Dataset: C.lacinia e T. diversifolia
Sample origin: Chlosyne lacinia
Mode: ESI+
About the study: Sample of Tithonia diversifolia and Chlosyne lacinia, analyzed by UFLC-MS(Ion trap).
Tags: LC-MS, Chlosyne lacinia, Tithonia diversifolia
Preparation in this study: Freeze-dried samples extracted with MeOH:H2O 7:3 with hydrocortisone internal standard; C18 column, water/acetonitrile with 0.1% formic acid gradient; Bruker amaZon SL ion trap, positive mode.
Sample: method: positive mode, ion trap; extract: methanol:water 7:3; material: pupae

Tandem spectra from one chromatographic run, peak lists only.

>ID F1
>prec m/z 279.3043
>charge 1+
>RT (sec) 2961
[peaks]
219.150;100
149.129;67
205.176;41
201.123;22
250.996;4
$$$$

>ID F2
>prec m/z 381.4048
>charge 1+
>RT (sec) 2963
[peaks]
243.204;100
261.202;82
215.208;80
197.167;67
181.203;39
225.075;38
199.227;19
173.195;16
275.203;16
169.134;15
363.348;15
187.179;15
179.147;15
233.193;13
205.157;12
157.186;11
293.177;11
247.199;10
183.155;9
321.854;9
229.213;8
221.191;8
$$$$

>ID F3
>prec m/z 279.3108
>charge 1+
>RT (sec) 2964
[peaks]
219.137;100
149.112;54
205.179;21
201.159;11
273.961;6
250.971;5
222.148;5
167.117;4
261.117;4
237.973;3
256.211;3
$$$$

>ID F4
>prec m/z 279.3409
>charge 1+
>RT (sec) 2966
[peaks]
219.133;100
149.083;57
205.128;31
201.120;15
261.208;6
191.054;5
256.085;5
167.148;4
238.992;4
256.964;3
$$$$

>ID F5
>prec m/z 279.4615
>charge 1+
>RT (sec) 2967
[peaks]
219.154;100
149.116;75
205.141;16
201.129;16
204.865;5
238.023;5
251.080;4
191.244;3
$$$$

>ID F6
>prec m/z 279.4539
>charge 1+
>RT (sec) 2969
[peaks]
219.124;100
149.117;75
205.134;27
201.130;21
261.294;4
$$$$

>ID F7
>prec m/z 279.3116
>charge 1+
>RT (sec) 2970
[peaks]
219.129;100
149.109;48
201.109;29
205.157;11
204.868;7
243.215;7
262.055;5
$$$$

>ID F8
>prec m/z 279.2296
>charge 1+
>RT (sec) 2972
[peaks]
219.113;100
149.137;76
205.116;38
191.074;7
201.166;7
219.992;7
255.992;4
$$$$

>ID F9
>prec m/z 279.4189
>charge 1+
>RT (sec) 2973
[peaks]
219.146;100
149.123;52
205.151;39
201.125;23
243.181;6
$$$$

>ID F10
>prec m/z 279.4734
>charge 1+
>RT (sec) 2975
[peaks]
219.150;100
149.130;55
205.162;36
201.082;9
221.098;6
262.062;5
$$$$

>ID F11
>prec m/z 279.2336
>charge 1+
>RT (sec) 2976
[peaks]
219.153;100
149.118;42
205.168;25
201.104;18
217.117;4
250.951;4
225.117;4
189.210;3
$$$$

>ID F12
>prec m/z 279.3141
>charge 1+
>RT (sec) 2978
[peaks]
219.129;100
149.114;88
205.048;27
205.221;14
215.037;12
201.117;6
243.273;6
207.054;5
223.179;5
199.243;4
256.086;3
135.179;3
261.305;3
$$$$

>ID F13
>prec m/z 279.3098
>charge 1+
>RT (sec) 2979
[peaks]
149.082;100
219.124;95
205.097;59
201.109;16
215.242;11
223.172;9
205.233;7
250.891;5
260.179;4
253.960;3
235.180;3
$$$$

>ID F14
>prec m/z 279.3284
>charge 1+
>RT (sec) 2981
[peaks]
219.142;100
149.146;81
205.184;33
204.962;20
223.148;6
201.170;5
261.298;4
169.148;4
243.086;3
204.179;3
165.117;3
$$$$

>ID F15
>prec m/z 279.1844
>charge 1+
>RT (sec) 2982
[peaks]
219.164;100
149.094;70
205.135;37
201.124;12
223.091;3
263.117;3
173.144;3
$$$$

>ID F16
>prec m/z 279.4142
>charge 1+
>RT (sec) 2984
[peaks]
219.139;100
149.092;86
205.168;35
250.981;21
201.146;12
215.111;4
$$$$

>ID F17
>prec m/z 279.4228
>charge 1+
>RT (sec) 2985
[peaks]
149.127;100
219.122;68
205.182;46
201.071;13
257.023;5
256.023;4
243.305;4
$$$$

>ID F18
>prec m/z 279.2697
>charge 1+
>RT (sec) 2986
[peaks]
149.136;100
219.179;90
205.162;24
204.889;16
191.086;9
201.213;9
237.992;6
200.179;5
255.867;4
199.023;3
$$$$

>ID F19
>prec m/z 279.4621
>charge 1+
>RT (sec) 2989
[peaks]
219.115;100
149.144;81
201.168;38
205.182;31
238.992;6
172.992;6
243.216;5
$$$$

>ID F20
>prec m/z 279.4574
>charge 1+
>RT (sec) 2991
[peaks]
219.131;100
149.113;47
205.134;23
201.113;15
261.273;4
$$$$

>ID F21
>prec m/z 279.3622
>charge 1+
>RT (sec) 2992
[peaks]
219.124;100
149.139;55
205.170;22
201.045;17
204.934;11
261.174;6
215.208;5
256.149;5
220.023;3
190.091;3
$$$$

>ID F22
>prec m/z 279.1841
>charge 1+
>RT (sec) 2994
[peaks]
219.109;100
149.103;79
201.136;24
205.181;18
204.182;5
$$$$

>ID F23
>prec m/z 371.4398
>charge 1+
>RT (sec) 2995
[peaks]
129.170;100
147.131;49
259.207;39
355.205;14
223.273;7
324.867;5
240.938;5
139.086;5
335.055;4
273.023;3
177.179;3
$$$$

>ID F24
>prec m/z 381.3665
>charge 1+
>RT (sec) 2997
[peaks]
243.165;100
215.185;87
261.190;69
225.174;52
197.196;31
199.223;25
275.242;22
181.181;22
169.179;21
187.136;16
201.185;16
293.285;11
279.222;11
179.225;9
219.077;9
233.186;9
155.167;8
298.961;6
346.183;6
173.174;6
156.179;5
166.158;5
$$$$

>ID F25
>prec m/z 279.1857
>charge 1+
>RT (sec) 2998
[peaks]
219.103;100
149.155;96
205.143;25
201.203;11
160.179;6
250.977;6
223.148;5
$$$$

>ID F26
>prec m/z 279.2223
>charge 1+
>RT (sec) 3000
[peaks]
219.151;100
149.116;90
205.101;41
201.049;5
237.942;4
251.304;4
233.180;3
$$$$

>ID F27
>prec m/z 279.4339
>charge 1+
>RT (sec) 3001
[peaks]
219.161;100
149.120;87
205.191;21
204.937;18
261.263;17
201.103;17
251.082;4
173.211;4
203.990;3
$$$$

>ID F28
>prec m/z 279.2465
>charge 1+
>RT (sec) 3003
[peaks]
219.119;100
149.084;97
205.148;41
201.105;18
261.242;8
251.089;7
221.117;5
189.023;5
223.084;4
191.031;4
$$$$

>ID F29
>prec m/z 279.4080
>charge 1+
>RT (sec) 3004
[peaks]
219.134;100
149.137;91
205.165;33
201.132;18
$$$$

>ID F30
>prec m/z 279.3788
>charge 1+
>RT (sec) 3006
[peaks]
219.126;100
205.167;52
149.140;50
201.154;17
261.183;17
223.151;5
$$$$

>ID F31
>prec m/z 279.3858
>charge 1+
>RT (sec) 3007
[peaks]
219.132;100
149.117;92
205.152;43
238.054;5
261.023;5
201.139;3
$$$$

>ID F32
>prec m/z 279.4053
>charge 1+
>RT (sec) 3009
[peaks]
149.112;100
219.113;74
205.153;27
201.148;9
187.180;6
223.229;6
225.086;5
250.898;4
221.242;4
237.086;4
$$$$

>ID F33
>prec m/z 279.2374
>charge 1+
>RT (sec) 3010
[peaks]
149.133;100
219.126;70
205.173;42
201.180;12
270.149;8
207.211;5
166.992;3
$$$$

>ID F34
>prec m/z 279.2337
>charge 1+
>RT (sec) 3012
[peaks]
219.143;100
149.147;77
205.084;45
201.090;15
261.203;8
203.929;5
$$$$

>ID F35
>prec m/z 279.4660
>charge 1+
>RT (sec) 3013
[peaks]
219.157;100
149.101;71
205.103;54
201.086;17
261.192;7
205.258;6
191.146;6
167.108;5
$$$$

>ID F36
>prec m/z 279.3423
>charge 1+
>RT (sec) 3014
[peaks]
219.130;100
149.111;96
205.078;40
201.124;12
223.176;10
220.175;7
119.117;4
$$$$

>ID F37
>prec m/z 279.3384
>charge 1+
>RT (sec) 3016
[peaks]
149.123;100
219.138;67
205.157;55
201.116;18
223.192;15
261.154;5
191.242;4
$$$$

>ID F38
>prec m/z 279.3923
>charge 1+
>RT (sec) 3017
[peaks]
219.104;100
149.114;63
205.182;31
201.143;19
261.079;9
$$$$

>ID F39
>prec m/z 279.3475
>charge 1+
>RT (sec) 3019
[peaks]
219.129;100
149.117;79
205.048;40
201.085;10
261.188;10
223.153;8
135.179;7
243.100;7
255.864;6
171.086;3
$$$$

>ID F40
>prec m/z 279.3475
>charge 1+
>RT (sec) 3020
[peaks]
219.156;100
149.114;83
205.116;49
201.068;16
247.117;10
251.009;7
215.184;6
161.180;4
214.961;3
$$$$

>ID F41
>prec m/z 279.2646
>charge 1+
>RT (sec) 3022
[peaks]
219.151;100
149.123;91
205.140;27
201.130;20
223.133;6
261.241;6
243.305;5
191.212;4
221.086;4
167.211;3
$$$$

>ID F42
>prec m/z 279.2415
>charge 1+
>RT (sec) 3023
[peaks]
149.128;100
219.139;61
205.121;30
201.136;11
243.269;6
$$$$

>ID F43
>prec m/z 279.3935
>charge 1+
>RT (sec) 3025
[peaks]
219.128;100
149.123;61
205.116;58
201.151;6
223.154;5
261.256;4
242.180;4
238.083;4
215.217;3
$$$$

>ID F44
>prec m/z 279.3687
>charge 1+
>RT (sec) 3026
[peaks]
149.131;100
219.136;73
205.196;40
201.107;15
261.278;15
237.023;5
243.265;5
215.273;5
167.086;4
222.996;4
232.992;4
277.029;3
$$$$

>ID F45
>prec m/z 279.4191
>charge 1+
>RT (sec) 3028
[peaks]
219.132;100
149.104;55
205.131;29
201.122;24
223.082;10
233.179;5
251.205;4
261.258;3
$$$$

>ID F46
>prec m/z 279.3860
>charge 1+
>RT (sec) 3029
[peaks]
219.112;100
149.122;93
205.159;54
201.160;6
223.180;3
167.211;3
261.150;3
$$$$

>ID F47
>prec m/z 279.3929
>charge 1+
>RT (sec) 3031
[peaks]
219.125;100
149.097;88
205.121;40
201.128;11
261.157;9
233.093;6
$$$$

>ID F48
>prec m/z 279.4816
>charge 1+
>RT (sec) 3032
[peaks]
219.139;100
149.140;78
205.109;44
201.083;11
242.086;5
261.070;4
$$$$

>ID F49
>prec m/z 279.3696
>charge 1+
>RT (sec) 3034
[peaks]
219.119;100
149.102;86
205.103;52
223.168;20
201.123;5
$$$$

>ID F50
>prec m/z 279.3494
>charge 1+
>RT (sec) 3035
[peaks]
149.128;100
219.144;98
205.076;34
201.178;12
191.117;3
$$$$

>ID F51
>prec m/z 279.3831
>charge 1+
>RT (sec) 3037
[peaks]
149.110;100
219.093;87
205.108;43
201.206;10
200.929;8
167.086;3
$$$$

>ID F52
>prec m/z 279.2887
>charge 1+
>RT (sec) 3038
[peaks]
219.105;100
149.166;88
205.135;46
201.133;17
223.176;9
242.118;3
220.055;3
$$$$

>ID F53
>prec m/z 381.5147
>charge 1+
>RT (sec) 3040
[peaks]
243.156;100
261.202;100
215.178;75
197.179;47
225.158;37
275.208;24
187.228;23
293.227;21
163.178;21
181.163;21
173.179;17
161.174;16
199.153;14
155.157;13
247.234;13
149.174;11
376.701;10
201.193;9
233.196;9
169.150;9
157.180;8
321.937;7
$$$$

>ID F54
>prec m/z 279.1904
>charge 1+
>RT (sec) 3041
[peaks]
149.113;100
219.111;64
205.104;31
201.115;16
204.844;5
243.117;4
235.117;4
$$$$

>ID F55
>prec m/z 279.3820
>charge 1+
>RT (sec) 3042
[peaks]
149.140;100
219.142;86
205.151;42
261.143;8
256.054;5
201.200;4
$$$$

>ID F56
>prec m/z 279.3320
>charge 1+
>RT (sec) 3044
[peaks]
149.127;100
219.170;71
205.158;42
201.155;9
261.148;5
121.126;4
237.961;4
$$$$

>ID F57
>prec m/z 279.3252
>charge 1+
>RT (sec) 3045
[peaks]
149.140;100
219.135;78
205.176;18
223.145;11
201.184;7
233.242;4
217.148;4
$$$$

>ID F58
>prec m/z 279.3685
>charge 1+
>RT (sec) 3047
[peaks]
149.127;100
219.124;97
205.126;67
201.104;21
191.074;6
203.992;4
190.057;4
243.242;3
261.297;3
$$$$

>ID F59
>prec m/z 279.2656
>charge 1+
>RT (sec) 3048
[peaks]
149.092;100
219.130;89
205.161;46
201.118;19
223.156;6
215.207;6
255.805;5
167.117;4
225.211;3
173.211;3
$$$$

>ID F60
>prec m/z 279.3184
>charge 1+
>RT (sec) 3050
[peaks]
219.144;100
149.105;65
205.149;54
201.107;11
261.096;6
223.172;3
121.127;3
$$$$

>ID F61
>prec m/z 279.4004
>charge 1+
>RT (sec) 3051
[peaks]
149.104;100
219.141;86
205.163;34
191.118;13
223.147;8
261.174;5
218.773;4
121.085;3
$$$$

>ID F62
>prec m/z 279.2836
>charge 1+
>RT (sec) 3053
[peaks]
219.143;100
149.138;97
205.138;54
201.144;9
223.263;9
191.213;4
$$$$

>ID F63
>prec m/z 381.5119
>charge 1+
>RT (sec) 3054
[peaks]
261.176;100
243.193;75
215.174;71
225.203;60
275.160;45
181.228;44
199.177;41
197.173;38
201.180;32
163.189;24
279.203;21
142.157;18
247.211;18
293.159;15
169.117;14
187.155;13
179.172;11
233.212;9
193.082;9
216.161;9
229.139;8
217.174;7
$$$$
